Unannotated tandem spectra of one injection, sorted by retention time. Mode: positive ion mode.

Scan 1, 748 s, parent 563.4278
[331.096,999]
[417.050,611]
[315.009,565]
[272.012,460]
[431.184,420]
[418.084,401]
[346.984,385]
[517.117,360]
[443.115,345]
[503.092,330]
[365.022,288]
[194.927,272]
[395.045,268]
[516.304,268]
[479.133,257]
[248.897,256]
[399.025,243]
[542.804,237]
[272.992,230]
[458.871,225]
[518.129,217]
[527.364,212]
[543.356,198]
[195.991,196]
[270.897,195]
[375.094,184]
[210.948,183]
[377.024,181]
[180.925,180]
[279.053,179]
[523.101,176]
[320.959,170]
[396.959,165]
[459.136,162]
[353.990,159]
[299.959,156]

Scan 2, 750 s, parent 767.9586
[489.037,999]
[395.102,566]
[581.263,447]
[445.012,257]
[427.015,203]
[490.051,192]
[582.274,164]
[471.083,148]
[344.995,111]
[749.489,102]
[396.050,97]
[423.143,79]
[605.285,74]
[411.087,70]
[326.989,69]
[471.991,64]
[563.283,61]
[623.300,57]
[410.066,55]
[765.627,51]
[309.006,48]
[369.073,47]
[609.363,47]
[409.062,47]
[428.088,46]
[583.320,42]
[408.087,41]
[606.385,41]
[282.983,40]
[301.150,40]
[391.080,38]
[487.118,35]
[324.876,35]
[624.295,30]
[392.040,30]
[445.964,29]

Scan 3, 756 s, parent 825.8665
[765.487,999]
[597.321,713]
[766.466,400]
[665.388,358]
[479.126,268]
[598.296,257]
[437.079,248]
[419.078,242]
[666.348,155]
[605.303,133]
[369.082,124]
[537.282,104]
[606.318,79]
[480.123,66]
[647.354,63]
[705.484,62]
[721.495,59]
[377.087,56]
[791.491,54]
[385.142,53]
[420.082,49]
[561.275,49]
[767.430,46]
[538.287,45]
[438.046,40]
[359.103,35]
[807.507,33]
[648.410,31]
[722.545,30]
[370.115,28]
[409.061,26]
[599.493,26]
[588.298,24]
[661.365,22]
[493.255,21]
[573.130,21]

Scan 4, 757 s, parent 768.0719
[489.023,999]
[487.023,906]
[749.400,572]
[490.068,290]
[395.105,287]
[750.375,235]
[488.035,198]
[345.018,195]
[471.063,183]
[343.026,159]
[623.357,152]
[609.329,150]
[426.992,134]
[423.152,112]
[730.258,108]
[555.183,106]
[360.959,106]
[605.305,105]
[447.133,104]
[587.300,96]
[606.358,95]
[409.067,94]
[555.445,90]
[581.305,87]
[369.083,84]
[513.198,82]
[493.337,72]
[428.051,69]
[765.428,66]
[599.353,65]
[624.383,62]
[457.052,61]
[472.047,60]
[751.340,56]
[597.530,55]
[579.299,53]

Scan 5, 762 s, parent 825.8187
[679.405,999]
[597.270,930]
[409.029,676]
[765.449,601]
[598.204,411]
[680.308,402]
[665.332,328]
[471.040,309]
[453.017,289]
[437.083,261]
[605.331,218]
[807.447,202]
[505.209,184]
[681.409,171]
[766.425,171]
[377.072,171]
[453.938,166]
[767.476,163]
[410.041,163]
[326.964,150]
[479.088,143]
[666.399,135]
[523.141,135]
[791.565,130]
[419.138,123]
[472.072,119]
[537.142,110]
[543.244,108]
[682.289,104]
[680.473,102]
[542.112,91]
[808.301,90]
[805.426,87]
[372.835,86]
[437.998,83]
[336.886,82]

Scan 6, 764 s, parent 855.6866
[741.463,999]
[742.462,378]
[483.121,212]
[581.287,194]
[395.113,173]
[669.393,115]
[743.450,99]
[555.268,92]
[582.342,73]
[670.360,70]
[767.458,55]
[693.556,48]
[297.024,46]
[369.134,45]
[507.272,43]
[599.397,41]
[556.244,36]
[837.538,35]
[571.344,34]
[694.470,33]
[744.479,33]
[629.148,28]
[575.144,28]
[773.335,25]
[573.237,25]
[852.714,24]
[598.446,24]
[772.325,22]
[768.412,22]
[681.414,21]
[795.462,21]
[771.317,21]
[641.308,20]
[563.341,20]
[807.265,19]
[396.094,18]

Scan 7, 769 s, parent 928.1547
[581.312,999]
[555.276,859]
[741.478,807]
[395.077,642]
[767.502,578]
[742.499,312]
[556.298,261]
[582.273,252]
[768.457,227]
[369.084,202]
[396.126,175]
[865.593,138]
[743.481,99]
[769.447,82]
[623.348,76]
[749.482,72]
[557.305,56]
[867.622,56]
[377.068,56]
[909.669,54]
[563.280,51]
[891.707,48]
[351.214,47]
[866.591,45]
[437.026,45]
[583.306,43]
[519.291,39]
[370.087,39]
[888.677,39]
[889.307,39]
[572.177,37]
[750.454,36]
[705.518,34]
[669.356,33]
[868.705,33]
[679.472,30]

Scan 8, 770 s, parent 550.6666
[294.161,999]
[300.113,202]
[295.158,155]
[282.162,99]
[532.358,75]
[301.146,36]
[533.431,25]
[276.238,18]
[514.421,18]
[283.215,14]
[265.141,12]
[270.140,11]

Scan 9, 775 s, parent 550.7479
[294.164,999]
[295.107,184]
[300.171,155]
[532.410,142]
[282.151,101]
[533.479,66]
[420.310,40]
[301.200,37]
[283.120,33]
[534.381,27]
[180.928,26]
[378.179,24]
[264.116,22]
[270.174,19]
[515.430,18]
[265.794,17]
[419.114,17]
[533.119,17]
[515.267,17]
[419.991,17]
[530.210,16]
[430.897,15]
[347.116,14]
[400.235,14]
[368.428,14]
[453.147,13]
[296.168,13]
[266.103,13]
[461.085,12]
[493.241,12]
[252.305,12]
[525.711,11]
[381.084,11]
[462.336,11]
[435.178,10]

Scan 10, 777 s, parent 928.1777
[565.240,999]
[457.066,962]
[909.489,489]
[910.385,457]
[337.082,380]
[793.360,322]
[571.139,290]
[566.307,267]
[875.568,197]
[457.870,187]
[867.294,164]
[505.219,161]
[867.665,160]
[681.286,156]
[396.990,155]
[794.137,149]
[794.543,145]
[458.105,143]
[471.067,132]
[285.031,131]
[909.752,130]
[849.443,129]
[868.174,126]
[807.640,120]
[893.544,120]
[807.415,112]
[876.521,106]
[452.985,106]
[868.497,101]
[455.923,98]
[925.635,96]
[850.520,94]
[625.376,92]
[808.572,90]
[583.045,88]
[621.406,88]

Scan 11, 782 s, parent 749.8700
[427.037,999]
[470.989,680]
[605.292,351]
[409.051,242]
[428.008,217]
[327.032,213]
[472.018,123]
[283.066,118]
[606.345,103]
[566.757,66]
[566.321,57]
[309.041,53]
[265.037,52]
[328.006,40]
[409.997,38]
[567.185,29]
[286.972,26]
[288.034,18]
[568.267,17]
[284.074,17]
[428.958,17]
[567.687,17]
[587.387,15]
[452.927,15]
[565.898,14]
[731.307,13]
[473.099,12]
[607.271,11]
[547.254,10]

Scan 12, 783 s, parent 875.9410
[597.127,999]
[409.040,796]
[731.381,504]
[453.059,387]
[598.106,250]
[732.387,168]
[410.036,139]
[837.423,107]
[454.042,78]
[839.487,63]
[838.432,62]
[553.193,32]
[265.065,27]
[309.112,26]
[855.272,25]
[733.431,20]
[840.402,18]
[749.387,17]
[431.090,17]
[836.576,16]
[599.165,16]
[791.370,15]
[427.079,14]
[431.952,14]
[411.026,13]
[855.470,13]
[726.371,13]
[788.576,12]
[748.296,12]
[655.247,12]
[554.145,11]
[855.810,11]
[290.866,11]
[839.116,11]
[471.016,11]
[759.460,11]

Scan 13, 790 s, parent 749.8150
[426.995,999]
[567.784,794]
[471.043,790]
[568.270,435]
[567.281,330]
[408.971,287]
[605.379,198]
[428.026,198]
[471.985,196]
[568.739,163]
[341.235,95]
[326.984,92]
[566.805,87]
[283.007,76]
[732.676,75]
[606.256,69]
[265.034,61]
[569.787,60]
[481.142,57]
[309.038,52]
[468.993,49]
[729.461,43]
[286.887,43]
[243.043,43]
[730.411,41]
[407.034,39]
[731.429,39]
[492.928,38]
[378.044,37]
[647.264,36]
[445.046,33]
[668.374,30]
[601.266,29]
[569.292,28]
[689.381,27]
[732.351,26]

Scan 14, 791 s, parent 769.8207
[487.075,999]
[489.055,872]
[751.423,711]
[752.401,334]
[607.365,300]
[488.058,262]
[427.046,209]
[361.004,176]
[490.059,137]
[343.022,121]
[589.338,112]
[625.360,112]
[608.354,92]
[345.020,77]
[431.119,77]
[693.297,67]
[428.062,57]
[696.425,56]
[626.392,36]
[590.306,33]
[513.232,28]
[597.390,25]
[351.014,23]
[694.347,22]
[250.923,22]
[432.190,20]
[362.032,19]
[707.492,19]
[764.427,19]
[343.997,19]
[609.383,18]
[750.478,18]
[283.050,17]
[284.988,16]
[708.411,15]
[749.577,14]

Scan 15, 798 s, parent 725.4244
[401.005,999]
[444.981,623]
[705.376,424]
[607.318,351]
[383.025,320]
[706.368,240]
[608.362,153]
[326.951,120]
[283.014,109]
[401.988,89]
[445.983,80]
[581.254,72]
[707.434,67]
[265.019,66]
[409.041,51]
[399.126,49]
[384.055,48]
[403.029,46]
[641.341,41]
[579.147,40]
[309.063,40]
[398.087,39]
[537.234,39]
[284.130,33]
[409.926,33]
[356.852,32]
[566.274,30]
[342.960,30]
[345.858,30]
[317.008,29]
[351.076,28]
[341.178,27]
[384.940,27]
[608.103,27]
[681.320,25]
[689.996,24]

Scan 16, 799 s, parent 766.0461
[487.044,999]
[443.048,291]
[342.965,160]
[444.077,112]
[425.037,97]
[488.046,75]
[747.341,69]
[605.327,57]
[326.995,42]
[606.284,32]
[283.023,29]
[358.864,29]
[427.048,27]
[748.435,26]
[265.078,25]
[493.185,22]
[302.966,22]
[728.130,20]
[445.129,18]
[465.172,17]
[729.372,16]
[383.061,16]
[623.421,16]
[603.309,15]
[728.473,15]
[748.198,15]
[425.981,14]
[561.334,14]
[469.009,13]
[652.411,13]
[467.180,12]
[621.274,12]
[283.979,11]
[521.296,11]
[567.238,11]
[364.902,11]

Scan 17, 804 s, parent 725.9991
[427.033,999]
[385.070,826]
[471.032,688]
[403.078,661]
[707.463,539]
[581.306,430]
[607.313,421]
[408.998,389]
[447.027,373]
[428.064,284]
[383.072,277]
[708.423,264]
[283.005,237]
[442.987,231]
[317.020,221]
[472.036,200]
[399.028,181]
[327.040,160]
[431.044,126]
[401.022,108]
[582.232,105]
[284.986,102]
[381.020,101]
[608.301,94]
[590.363,87]
[265.032,74]
[444.986,73]
[709.443,72]
[400.047,72]
[410.053,71]
[287.009,71]
[589.341,70]
[443.935,67]
[609.261,67]
[428.962,63]
[582.444,61]

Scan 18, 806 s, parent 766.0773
[487.044,999]
[652.471,946]
[653.429,519]
[443.037,399]
[342.966,243]
[445.106,155]
[443.984,138]
[425.039,132]
[426.990,120]
[484.979,111]
[467.214,101]
[661.397,98]
[283.087,93]
[259.044,87]
[479.108,87]
[488.086,85]
[653.567,84]
[746.382,83]
[747.547,80]
[711.445,78]
[705.410,78]
[746.628,77]
[654.535,76]
[493.307,72]
[482.209,72]
[489.078,68]
[654.289,67]
[287.058,65]
[432.042,64]
[747.248,63]
[277.158,62]
[721.250,62]
[745.450,61]
[576.505,61]
[550.220,59]
[665.362,59]

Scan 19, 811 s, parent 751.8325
[427.018,999]
[471.027,666]
[607.322,395]
[409.012,288]
[327.012,223]
[428.046,203]
[472.035,145]
[608.359,97]
[410.074,85]
[282.979,82]
[265.030,57]
[328.076,49]
[286.961,47]
[309.036,34]
[452.984,23]
[265.934,21]
[429.129,19]
[733.391,18]
[428.804,13]
[426.232,12]
[634.524,11]
[284.092,10]

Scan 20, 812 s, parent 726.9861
[401.001,999]
[445.033,965]
[383.069,892]
[426.930,410]
[384.014,404]
[470.995,262]
[445.976,209]
[402.003,192]
[609.411,169]
[708.420,166]
[285.018,139]
[403.133,135]
[707.398,127]
[709.338,117]
[581.221,108]
[410.006,93]
[329.004,93]
[409.071,92]
[385.034,91]
[286.970,88]
[427.996,78]
[266.973,77]
[443.016,74]
[285.182,67]
[610.414,66]
[565.319,65]
[428.910,65]
[447.094,64]
[472.022,63]
[639.334,56]
[707.530,55]
[608.414,52]
[657.350,51]
[607.426,49]
[681.516,48]
[335.085,48]

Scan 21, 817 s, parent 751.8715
[471.020,999]
[427.025,911]
[607.343,297]
[409.041,291]
[428.009,229]
[472.014,190]
[326.977,178]
[282.984,103]
[608.328,74]
[635.400,63]
[410.029,63]
[265.018,59]
[287.032,53]
[309.017,27]
[709.351,25]
[328.046,22]
[284.005,22]
[710.251,22]
[453.071,22]
[749.637,21]
[399.113,18]
[468.950,16]
[429.065,14]
[733.963,11]
[590.284,11]

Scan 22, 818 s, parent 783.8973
[459.041,999]
[503.050,743]
[441.023,303]
[669.463,280]
[607.327,201]
[442.029,106]
[670.521,104]
[459.989,104]
[385.092,77]
[452.928,72]
[501.365,70]
[504.072,70]
[608.236,63]
[601.470,55]
[327.103,54]
[283.085,51]
[739.526,50]
[597.217,48]
[637.296,43]
[527.238,43]
[634.303,41]
[625.224,41]
[668.283,41]
[722.363,40]
[720.529,36]
[461.107,34]
[327.995,33]
[665.424,30]
[484.960,29]
[639.524,29]
[498.449,28]
[613.450,27]
[265.002,27]
[613.142,27]
[638.270,27]
[636.366,27]

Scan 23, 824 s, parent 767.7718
[443.077,999]
[487.045,651]
[425.076,360]
[607.341,223]
[444.087,200]
[488.056,134]
[327.004,106]
[283.074,97]
[426.049,73]
[608.338,60]
[303.030,46]
[265.073,42]
[383.048,41]
[309.003,24]
[469.112,19]
[328.007,18]
[749.395,15]
[427.082,11]
[513.204,11]
[383.963,11]
[485.059,10]

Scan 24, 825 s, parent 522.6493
[298.290,999]
[270.236,616]
[477.146,297]
[486.053,276]
[326.991,261]
[505.137,226]
[434.991,224]
[488.835,224]
[440.117,219]
[297.272,190]
[299.136,184]
[380.240,183]
[482.022,183]
[348.991,151]
[311.096,142]
[255.866,140]
[398.209,130]
[211.053,125]
[498.303,98]
[499.135,90]
[461.241,86]
[291.303,84]
[405.242,83]
[333.084,82]
[476.866,69]
[411.056,69]
[271.156,68]
[447.021,50]
[194.865,49]
[415.207,40]
[497.529,39]
[151.083,33]
[446.021,31]
[486.505,30]
[454.083,29]
[495.209,27]

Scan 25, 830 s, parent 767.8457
[443.059,999]
[487.054,790]
[425.040,209]
[488.063,203]
[444.014,143]
[282.970,120]
[749.418,116]
[607.305,107]
[265.040,67]
[747.319,67]
[327.024,55]
[426.033,53]
[750.303,50]
[303.057,49]
[513.183,36]
[629.272,33]
[748.345,30]
[703.516,28]
[692.182,28]
[664.309,27]
[358.796,27]
[485.118,26]
[653.280,26]
[589.349,24]
[693.327,24]
[608.277,23]
[441.047,23]
[709.191,22]
[691.307,21]
[719.429,20]
[751.466,20]
[370.960,19]
[328.082,19]
[624.180,19]
[623.421,18]
[323.084,18]

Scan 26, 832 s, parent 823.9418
[483.094,999]
[501.158,671]
[803.368,594]
[545.097,430]
[499.122,363]
[479.120,327]
[804.460,259]
[807.544,227]
[413.009,223]
[481.082,207]
[544.100,197]
[805.315,182]
[710.300,172]
[607.378,170]
[609.390,167]
[543.026,157]
[754.424,134]
[385.018,123]
[806.558,122]
[813.614,118]
[545.305,115]
[527.120,95]
[500.144,93]
[709.024,92]
[551.112,90]
[678.428,90]
[542.022,88]
[712.773,88]
[777.579,79]
[707.959,75]
[497.053,73]
[681.337,69]
[727.400,68]
[238.925,67]
[282.897,66]
[608.383,64]

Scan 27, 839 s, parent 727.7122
[427.040,999]
[471.034,742]
[583.313,555]
[409.043,333]
[428.037,200]
[327.010,164]
[472.027,149]
[283.056,138]
[584.312,138]
[410.021,72]
[265.032,60]
[309.040,51]
[287.005,45]
[327.965,30]
[709.387,26]
[453.072,21]
[284.070,18]
[565.364,15]
[443.005,11]

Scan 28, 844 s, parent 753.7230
[471.022,999]
[427.020,953]
[609.354,434]
[408.989,300]
[428.015,265]
[326.995,252]
[472.033,190]
[610.326,157]
[283.032,141]
[410.076,87]
[309.022,62]
[264.996,56]
[711.228,50]
[635.385,45]
[286.900,44]
[712.284,40]
[327.994,34]
[709.267,27]
[342.969,25]
[452.923,25]
[735.501,23]
[710.260,23]
[607.330,22]
[736.531,22]
[284.033,18]
[733.458,17]
[734.328,14]
[707.459,13]
[486.943,11]

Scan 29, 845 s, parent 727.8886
[427.030,999]
[471.000,824]
[583.294,388]
[409.028,269]
[472.036,196]
[427.995,192]
[445.026,160]
[401.028,137]
[326.984,131]
[283.011,131]
[383.060,125]
[709.505,112]
[584.292,109]
[611.354,67]
[410.043,55]
[609.356,54]
[384.053,52]
[710.399,49]
[285.080,49]
[308.997,39]
[264.989,35]
[428.987,29]
[725.430,29]
[287.048,29]
[473.042,29]
[284.101,28]
[399.133,27]
[610.319,26]
[328.007,26]
[711.435,23]
[585.274,20]
[266.127,18]
[327.809,15]
[316.993,15]
[681.038,14]
[424.971,13]

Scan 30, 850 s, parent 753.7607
[471.038,999]
[427.016,536]
[637.375,325]
[711.354,253]
[710.356,212]
[471.989,205]
[326.988,179]
[609.333,145]
[428.025,133]
[409.007,127]
[712.411,79]
[610.314,76]
[635.408,67]
[399.032,64]
[328.069,64]
[283.041,57]
[397.048,47]
[473.010,47]
[735.295,31]
[607.298,30]
[410.096,24]
[343.016,21]
[751.482,21]
[400.941,21]
[708.147,20]
[281.059,20]
[638.414,20]
[377.064,19]
[286.965,19]
[733.357,19]
[651.408,16]
[267.019,16]
[590.372,16]
[454.022,15]
[735.503,14]
[692.322,14]

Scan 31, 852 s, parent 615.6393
[415.026,999]
[356.942,540]
[334.988,395]
[596.447,353]
[598.395,344]
[455.116,287]
[557.550,265]
[568.591,245]
[263.091,236]
[416.127,226]
[595.148,210]
[354.781,203]
[373.116,192]
[279.005,190]
[527.397,186]
[597.554,186]
[378.772,178]
[415.930,174]
[270.783,168]
[297.264,166]
[546.088,159]
[470.205,157]
[554.272,145]
[559.336,141]
[357.803,126]
[580.468,125]
[498.209,125]
[283.080,124]
[509.306,124]
[371.119,123]
[389.022,120]
[597.197,115]
[613.093,115]
[542.397,114]
[543.202,109]
[355.274,108]

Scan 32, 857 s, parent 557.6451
[538.378,999]
[513.316,623]
[524.084,589]
[370.982,519]
[509.209,384]
[179.072,379]
[475.209,362]
[248.866,340]
[283.053,336]
[539.326,319]
[431.086,307]
[304.977,303]
[430.874,276]
[555.200,247]
[471.178,246]
[387.116,227]
[397.023,224]
[164.959,194]
[457.171,173]
[415.021,169]
[555.334,166]
[312.178,160]
[375.084,146]
[348.178,146]
[431.964,145]
[372.817,145]
[287.178,124]
[377.146,121]
[537.709,119]
[515.147,105]
[421.146,103]
[538.933,101]
[218.928,100]
[437.209,99]
[521.240,93]
[327.071,90]

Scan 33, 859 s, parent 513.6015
[205.928,999]
[327.015,864]
[256.206,770]
[495.242,759]
[493.172,629]
[469.991,582]
[494.711,490]
[273.178,395]
[432.084,393]
[429.932,327]
[169.146,290]
[228.803,286]
[494.263,273]
[371.023,271]
[452.147,269]
[282.929,264]
[447.960,257]
[363.053,248]
[468.175,222]
[177.020,207]
[226.897,195]
[231.115,187]
[166.990,181]
[420.710,165]
[265.192,154]
[466.960,134]
[327.959,132]
[220.803,124]
[511.239,90]
[467.216,86]
[497.177,83]
[272.021,74]
[441.958,71]
[449.271,70]
[456.271,63]
[256.955,41]

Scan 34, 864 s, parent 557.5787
[370.999,999]
[452.116,591]
[439.078,456]
[258.023,361]
[540.210,341]
[428.803,311]
[456.084,287]
[538.396,283]
[483.034,272]
[379.241,262]
[372.030,257]
[292.898,250]
[431.151,211]
[512.148,209]
[295.209,197]
[444.271,170]
[419.022,162]
[555.390,154]
[539.365,150]
[430.865,149]
[299.115,142]
[339.241,140]
[165.022,130]
[328.209,126]
[345.022,124]
[476.022,121]
[422.803,99]
[458.364,98]
[307.082,92]
[475.051,75]
[534.992,63]
[402.142,58]
[528.299,58]
[244.864,53]
[273.986,52]
[496.333,43]

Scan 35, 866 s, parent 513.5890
[256.208,999]
[495.237,744]
[326.948,600]
[494.076,554]
[208.116,291]
[511.241,291]
[340.022,245]
[496.111,209]
[309.022,172]
[400.092,166]
[214.834,162]
[402.140,159]
[399.053,158]
[310.241,145]
[494.379,143]
[478.740,137]
[284.178,119]
[253.084,107]
[431.178,105]
[327.952,98]
[443.084,98]
[280.177,93]
[477.084,90]
[478.210,75]
[495.501,66]
[163.864,52]
[256.986,46]
[454.268,44]
[367.267,40]
[246.923,38]
[229.048,34]
[479.260,18]
[254.980,12]

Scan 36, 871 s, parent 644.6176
[625.384,999]
[459.008,847]
[332.970,727]
[593.025,677]
[489.147,536]
[387.053,485]
[533.616,480]
[287.022,473]
[415.178,464]
[509.146,462]
[327.084,446]
[358.963,437]
[458.741,418]
[370.951,396]
[627.498,394]
[504.240,353]
[344.116,350]
[456.022,346]
[429.898,302]
[355.845,301]
[357.849,289]
[609.429,288]
[361.022,281]
[553.116,280]
[625.115,267]
[421.109,263]
[581.648,261]
[312.928,250]
[354.878,249]
[460.027,239]
[536.865,238]
[495.209,232]
[176.928,232]
[446.830,229]
[592.710,221]
[607.292,213]

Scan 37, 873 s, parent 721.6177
[640.349,999]
[426.977,948]
[577.329,643]
[579.339,426]
[639.366,421]
[283.049,338]
[471.032,299]
[578.196,277]
[719.566,274]
[471.984,258]
[327.045,253]
[555.178,231]
[550.116,219]
[644.522,208]
[659.429,176]
[652.930,175]
[687.431,152]
[696.741,147]
[651.741,147]
[411.022,146]
[486.241,145]
[610.334,142]
[334.867,140]
[474.993,136]
[652.428,135]
[408.808,133]
[285.178,130]
[578.442,129]
[519.209,127]
[601.303,119]
[427.975,109]
[521.116,109]
[235.001,105]
[405.029,99]
[400.865,97]
[437.022,90]

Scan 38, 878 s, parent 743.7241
[725.470,999]
[675.356,418]
[543.171,347]
[359.098,326]
[583.318,217]
[726.431,209]
[425.154,201]
[584.331,124]
[676.402,111]
[726.154,99]
[663.461,83]
[359.935,81]
[542.273,78]
[566.264,67]
[555.243,62]
[699.491,60]
[565.242,54]
[571.365,53]
[599.214,51]
[544.282,51]
[724.428,50]
[664.380,47]
[704.367,45]
[723.459,36]
[695.492,35]
[442.335,34]
[597.428,34]
[327.033,33]
[628.209,32]
[569.178,32]
[374.084,31]
[679.215,30]
[426.031,29]
[609.152,29]
[260.959,29]
[629.370,28]

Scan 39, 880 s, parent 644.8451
[626.440,999]
[643.272,821]
[625.461,795]
[458.870,773]
[396.209,747]
[595.553,667]
[410.115,631]
[348.022,602]
[523.742,576]
[383.115,521]
[326.897,509]
[627.493,508]
[376.116,484]
[575.368,483]
[453.210,446]
[443.959,441]
[264.929,440]
[609.803,429]
[574.962,399]
[624.430,390]
[244.928,357]
[610.486,350]
[608.430,323]
[366.149,318]
[451.147,304]
[626.902,296]
[481.273,290]
[627.306,287]
[616.522,283]
[485.272,282]
[364.959,257]
[362.991,254]
[228.772,253]
[583.339,242]
[309.243,233]
[360.117,230]

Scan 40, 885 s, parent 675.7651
[563.263,999]
[336.053,994]
[541.257,841]
[656.426,335]
[419.090,315]
[334.943,252]
[612.428,242]
[547.241,231]
[460.110,219]
[315.897,194]
[419.991,189]
[614.490,188]
[255.126,178]
[418.881,170]
[546.209,168]
[389.037,160]
[463.135,156]
[515.172,155]
[309.116,151]
[525.307,147]
[613.418,141]
[371.932,141]
[392.959,141]
[658.436,138]
[638.428,138]
[542.229,134]
[353.928,128]
[439.085,117]
[347.930,114]
[535.116,113]
[231.991,110]
[503.107,108]
[657.459,108]
[447.116,104]
[555.303,101]
[501.205,101]

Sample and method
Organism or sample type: Fungi
MS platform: amaZon X
Preparation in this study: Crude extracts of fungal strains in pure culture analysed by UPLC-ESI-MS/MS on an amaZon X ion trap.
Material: crude extract of pure fungal culture
Method: UPLC-ESI-MS/MS, amaZon X
Setting: root endosphere isolate
Project: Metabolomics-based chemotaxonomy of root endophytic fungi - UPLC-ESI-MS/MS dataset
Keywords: Endophytes, Fungi
